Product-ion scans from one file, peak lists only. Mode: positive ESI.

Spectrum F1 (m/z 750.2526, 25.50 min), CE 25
| mass | intensity |
| ----- | ----- |
| 227.0585 | 14 |
| 228.0561 | 6 |
| 246.0664 | 15 |
| 274.0611 | 4 |
| 288.0775 | 38 |
| 300.0781 | 14 |
| 302.0564 | 7 |
| 316.0722 | 11 |
| 324.0764 | 4 |
| 328.0721 | 11 |
| 340.0723 | 5 |
| 344.0676 | 7 |
| 358.0830 | 34 |
| 374.0777 | 5 |
| 386.0781 | 50 |
| 403.0912 | 28 |
| 404.0896 | 100 |
| 569.6334 | 4 |

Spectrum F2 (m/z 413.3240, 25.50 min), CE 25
| mass | intensity |
| ----- | ----- |
| 228.9981 | 1 |
| 413.3238 | 100 |

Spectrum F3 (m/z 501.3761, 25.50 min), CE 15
| mass | intensity |
| ----- | ----- |
| 101.0487 | 2 |
| 112.9458 | 2 |
| 173.0779 | 2 |
| 175.2247 | 2 |
| 184.9225 | 2 |
| 215.1511 | 2 |
| 226.9513 | 2 |
| 228.9980 | 15 |
| 230.0682 | 2 |
| 268.7555 | 2 |
| 294.9858 | 2 |
| 307.2621 | 2 |
| 340.0939 | 2 |
| 364.9740 | 2 |
| 395.2249 | 2 |
| 419.4415 | 1 |
| 455.7188 | 2 |
| 501.3759 | 100 |

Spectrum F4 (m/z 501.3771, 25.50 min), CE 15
| mass | intensity |
| ----- | ----- |
| 118.0971 | 1 |
| 173.0787 | 3 |
| 228.9981 | 10 |
| 230.7453 | 1 |
| 252.3126 | 2 |
| 296.8660 | 2 |
| 307.2625 | 3 |
| 407.9829 | 2 |
| 445.9536 | 2 |
| 501.3762 | 100 |

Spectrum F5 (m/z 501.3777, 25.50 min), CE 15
| mass | intensity |
| ----- | ----- |
| 51.9512 | 3 |
| 53.9251 | 3 |
| 120.0165 | 3 |
| 173.0783 | 3 |
| 189.9510 | 2 |
| 199.0134 | 3 |
| 204.1827 | 3 |
| 214.1736 | 2 |
| 228.9982 | 15 |
| 247.2822 | 2 |
| 278.3494 | 2 |
| 296.8661 | 2 |
| 363.6753 | 3 |
| 411.3135 | 3 |
| 422.3006 | 3 |
| 475.2433 | 3 |
| 478.2557 | 3 |
| 501.3765 | 100 |

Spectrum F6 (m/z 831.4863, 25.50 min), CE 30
| mass | intensity |
| ----- | ----- |
| 73.0457 | 11 |
| 89.0586 | 13 |
| 91.0562 | 10 |
| 149.0438 | 13 |
| 167.0543 | 8 |
| 184.0724 | 24 |
| 221.0835 | 15 |
| 225.0419 | 9 |
| 239.0940 | 14 |
| 281.0502 | 10 |
| 283.0180 | 22 |
| 283.2622 | 6 |
| 285.0089 | 15 |
| 299.0609 | 22 |
| 311.2936 | 28 |
| 355.0691 | 30 |
| 359.0276 | 11 |
| 831.4856 | 100 |

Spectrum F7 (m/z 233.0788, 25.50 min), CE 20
| mass | intensity |
| ----- | ----- |
| 57.0104 | 2 |
| 96.9219 | 7 |
| 117.1578 | 4 |
| 163.0277 | 13 |
| 186.7753 | 4 |
| 189.0433 | 7 |
| 203.0113 | 5 |
| 207.0545 | 4 |
| 209.9783 | 12 |
| 215.0888 | 7 |
| 220.8302 | 4 |
| 230.1385 | 2 |
| 233.0791 | 100 |

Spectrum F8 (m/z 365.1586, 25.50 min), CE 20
| mass | intensity |
| ----- | ----- |
| 90.9768 | 5 |
| 103.9388 | 2 |
| 132.9844 | 3 |
| 155.0875 | 3 |
| 157.1669 | 3 |
| 184.7871 | 3 |
| 213.8556 | 3 |
| 226.9548 | 3 |
| 277.0989 | 3 |
| 296.2744 | 3 |
| 302.8540 | 3 |
| 308.9666 | 3 |
| 340.8792 | 3 |
| 355.8711 | 3 |
| 361.9597 | 3 |
| 365.1582 | 100 |

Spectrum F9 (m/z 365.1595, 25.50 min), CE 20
| mass | intensity |
| ----- | ----- |
| 55.0570 | 1 |
| 59.0723 | 1 |
| 80.9479 | 2 |
| 158.1309 | 2 |
| 189.1619 | 1 |
| 241.1394 | 1 |
| 277.2155 | 1 |
| 306.7802 | 1 |
| 365.1573 | 100 |

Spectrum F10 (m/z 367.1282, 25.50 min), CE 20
| mass | intensity |
| ----- | ----- |
| 90.9766 | 4 |
| 107.9669 | 3 |
| 220.9348 | 2 |
| 277.0955 | 2 |
| 321.1226 | 100 |
| 367.1328 | 4 |

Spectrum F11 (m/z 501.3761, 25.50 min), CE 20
| mass | intensity |
| ----- | ----- |
| 91.0820 | 4 |
| 139.0103 | 3 |
| 237.9123 | 5 |
| 238.0027 | 5 |
| 238.7932 | 5 |
| 328.3977 | 5 |
| 370.7490 | 5 |
| 392.9062 | 5 |
| 494.4052 | 5 |
| 501.3764 | 100 |

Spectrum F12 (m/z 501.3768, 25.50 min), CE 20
| mass | intensity |
| ----- | ----- |
| 58.8906 | 1 |
| 61.0587 | 1 |
| 78.8997 | 1 |
| 87.8724 | 1 |
| 113.0471 | 1 |
| 118.8823 | 1 |
| 173.0783 | 4 |
| 174.8848 | 2 |
| 184.8892 | 3 |
| 212.2676 | 2 |
| 226.9337 | 2 |
| 228.9981 | 18 |
| 296.8651 | 2 |
| 307.2635 | 2 |
| 365.9115 | 2 |
| 416.7972 | 2 |
| 501.3762 | 100 |

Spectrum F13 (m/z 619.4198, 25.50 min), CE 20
| mass | intensity |
| ----- | ----- |
| 52.9089 | 5 |
| 70.0644 | 3 |
| 122.0143 | 5 |
| 132.9488 | 5 |
| 166.0408 | 5 |
| 227.9848 | 4 |
| 270.7748 | 3 |
| 337.9425 | 5 |
| 349.3466 | 4 |
| 401.4673 | 5 |
| 490.4066 | 5 |
| 491.9109 | 5 |
| 524.9467 | 4 |
| 619.4194 | 100 |

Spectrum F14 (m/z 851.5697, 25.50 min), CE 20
| mass | intensity |
| ----- | ----- |
| 87.0395 | 1 |
| 89.0551 | 1 |
| 133.0815 | 1 |
| 851.5692 | 100 |

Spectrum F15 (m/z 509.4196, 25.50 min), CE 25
| mass | intensity |
| ----- | ----- |
| 59.0426 | 1 |
| 64.9528 | 1 |
| 72.8940 | 1 |
| 80.9481 | 2 |
| 82.9452 | 1 |
| 90.9767 | 3 |
| 107.9667 | 2 |
| 110.0810 | 1 |
| 110.1394 | 1 |
| 220.9341 | 3 |
| 247.9227 | 1 |
| 341.8869 | 1 |
| 342.8182 | 1 |
| 345.0348 | 1 |
| 452.3972 | 1 |
| 498.4185 | 1 |
| 509.4187 | 100 |

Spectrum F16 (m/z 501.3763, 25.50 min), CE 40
| mass | intensity |
| ----- | ----- |
| 79.0233 | 3 |
| 80.9480 | 3 |
| 90.9769 | 3 |
| 91.0937 | 3 |
| 113.8831 | 3 |
| 173.0536 | 2 |
| 184.8885 | 3 |
| 190.8541 | 3 |
| 225.9992 | 3 |
| 228.9978 | 13 |
| 230.9934 | 3 |
| 392.7149 | 3 |
| 501.3758 | 100 |

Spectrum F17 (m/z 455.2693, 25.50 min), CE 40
| mass | intensity |
| ----- | ----- |
| 58.0062 | 3 |
| 80.9485 | 4 |
| 90.9767 | 23 |
| 158.0359 | 5 |
| 178.2248 | 9 |
| 185.0124 | 44 |
| 203.0231 | 100 |
| 214.8681 | 5 |
| 221.0334 | 33 |
| 226.0390 | 16 |
| 236.0770 | 5 |
| 297.1381 | 17 |
| 315.1490 | 30 |
| 315.7875 | 5 |
| 323.2841 | 5 |
| 333.1591 | 11 |
| 442.9489 | 6 |

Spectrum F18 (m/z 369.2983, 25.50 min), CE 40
| mass | intensity |
| ----- | ----- |
| 72.9616 | 6 |
| 80.9481 | 34 |
| 82.9449 | 9 |
| 90.9765 | 12 |
| 107.9667 | 15 |
| 108.8624 | 5 |
| 143.0752 | 6 |
| 173.0781 | 14 |
| 178.2250 | 24 |
| 184.8889 | 40 |
| 205.9412 | 5 |
| 207.8023 | 6 |
| 228.9982 | 13 |
| 230.9941 | 7 |
| 252.0525 | 7 |
| 320.8743 | 6 |
| 325.9812 | 6 |
| 369.2979 | 100 |

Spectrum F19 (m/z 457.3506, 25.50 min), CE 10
| mass | intensity |
| ----- | ----- |
| 320.8636 | 1 |
| 457.3500 | 100 |

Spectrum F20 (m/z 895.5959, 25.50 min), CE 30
| mass | intensity |
| ----- | ----- |
| 87.0392 | 1 |
| 89.0547 | 1 |
| 283.0148 | 1 |
| 895.5953 | 100 |

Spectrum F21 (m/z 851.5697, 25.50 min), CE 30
| mass | intensity |
| ----- | ----- |
| 71.0808 | 1 |
| 87.0394 | 2 |
| 89.0550 | 1 |
| 133.0815 | 1 |
| 851.5695 | 100 |

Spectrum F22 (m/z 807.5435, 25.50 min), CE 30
| mass | intensity |
| ----- | ----- |
| 87.0397 | 2 |
| 89.0554 | 1 |
| 133.0817 | 1 |
| 807.5433 | 100 |

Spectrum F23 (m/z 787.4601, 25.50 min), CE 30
| mass | intensity |
| ----- | ----- |
| 81.0689 | 4 |
| 87.0431 | 2 |
| 89.0589 | 13 |
| 95.0845 | 3 |
| 114.0658 | 2 |
| 133.0849 | 6 |
| 184.0725 | 36 |
| 185.0756 | 3 |
| 237.1453 | 1 |
| 264.2683 | 4 |
| 265.2700 | 1 |
| 283.2626 | 40 |
| 284.2659 | 18 |
| 311.2939 | 16 |
| 312.2975 | 4 |
| 419.3104 | 3 |
| 787.4597 | 100 |

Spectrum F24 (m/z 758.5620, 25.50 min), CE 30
| mass | intensity |
| ----- | ----- |
| 89.0574 | 15 |
| 133.0837 | 14 |
| 177.1101 | 4 |
| 283.2615 | 100 |
| 284.2649 | 9 |
| 299.0600 | 4 |
| 359.0270 | 2 |

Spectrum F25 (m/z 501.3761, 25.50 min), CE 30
| mass | intensity |
| ----- | ----- |
| 80.9477 | 3 |
| 90.9764 | 2 |
| 173.0781 | 3 |
| 177.9872 | 1 |
| 178.2264 | 4 |
| 184.8889 | 2 |
| 228.9980 | 16 |
| 229.9969 | 3 |
| 230.9929 | 3 |
| 265.8319 | 2 |
| 286.8551 | 2 |
| 307.2610 | 2 |
| 308.8362 | 2 |
| 457.1919 | 2 |
| 484.9447 | 1 |
| 493.2412 | 2 |
| 501.3757 | 100 |

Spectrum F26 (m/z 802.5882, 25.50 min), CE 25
| mass | intensity |
| ----- | ----- |
| 87.0426 | 2 |
| 89.0583 | 16 |
| 133.0846 | 12 |
| 177.1108 | 3 |
| 283.2621 | 100 |
| 284.2655 | 9 |

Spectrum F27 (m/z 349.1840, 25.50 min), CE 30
| mass | intensity |
| ----- | ----- |
| 349.1838 | 100 |

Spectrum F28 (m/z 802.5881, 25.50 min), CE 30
| mass | intensity |
| ----- | ----- |
| 87.0428 | 2 |
| 89.0584 | 15 |
| 133.0847 | 8 |
| 184.0723 | 3 |
| 283.2621 | 100 |
| 284.2656 | 9 |

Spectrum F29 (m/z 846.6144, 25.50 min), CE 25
| mass | intensity |
| ----- | ----- |
| 87.0426 | 3 |
| 89.0582 | 17 |
| 133.0845 | 13 |
| 177.1108 | 3 |
| 283.2619 | 100 |
| 284.2654 | 9 |

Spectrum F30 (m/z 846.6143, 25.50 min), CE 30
| mass | intensity |
| ----- | ----- |
| 87.0427 | 3 |
| 89.0584 | 15 |
| 133.0846 | 8 |
| 283.2621 | 100 |
| 284.2655 | 9 |

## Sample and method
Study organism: Homo sapiens
Data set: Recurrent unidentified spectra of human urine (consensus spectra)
